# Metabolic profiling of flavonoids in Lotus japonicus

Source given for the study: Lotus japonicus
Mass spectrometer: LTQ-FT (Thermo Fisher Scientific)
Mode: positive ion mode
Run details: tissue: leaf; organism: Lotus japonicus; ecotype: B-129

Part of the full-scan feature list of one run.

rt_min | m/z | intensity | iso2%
26.74 | 444.0933 | 7.9e3 | -
26.85 | 308.0004 | 1.7e4 | 99
26.90 | 589.2462 | 2.8e4 | -
26.90 | 763.2047 | 2.4e4 | 11
26.93 | 235.1802 | 1.7e4 | -
26.95 | 434.2019 | 1.3e4 | -
26.95 | 1119.7239 | 1.3e4 | -
26.97 | 1152.3437 | 1.1e4 | -
26.98 | 249.2058 | 1.7e4 | -
27.00 | 309.9975 | 1.6e4 | -
27.00 | 304.6405 | 9.6e3 | -
27.02 | 411.1987 | 1.3e4 | -
27.12 | 658.3447 | 1.2e4 | -
27.14 | 658.1442 | 1.2e4 | -
27.16 | 657.9437 | 8.4e3 | -
27.16 | 511.1419 | 7.9e3 | -
27.16 | 405.2101 | 7.5e3 | -
27.17 | 309.9975 | 1.8e4 | -
27.19 | 235.1803 | 2.0e4 | -
27.19 | 370.6120 | 1.4e4 | -
27.21 | 271.1878 | 2.1e4 | -
27.26 | 528.2773 | 9.7e3 | -
27.28 | 551.3512 | 7.9e3 | -
27.31 | 513.2175 | 7.5e3 | -
27.33 | 249.2058 | 1.3e4 | -
27.38 | 827.3660 | 1.0e4 | 35
27.40 | 433.1275 | 1.7e4 | 11
27.40 | 216.5670 | 7.5e3 | -
27.42 | 425.1780 | 2.8e4 | -
27.42 | 420.2227 | 2.2e4 | -
27.42 | 751.2779 | 9.6e3 | -
27.42 | 707.1263 | 8.4e3 | -
27.45 | 349.0892 | 2.3e4 | -
27.45 | 235.1803 | 1.7e4 | -
27.47 | 1103.7008 | 1.4e4 | -
27.54 | 597.1687 | 1.1e4 | -
27.54 | 579.1704 | 1.1e4 | -
27.54 | 363.1397 | 1.1e4 | -
27.55 | 271.1878 | 2.1e4 | -
27.55 | 346.1130 | 1.0e4 | -
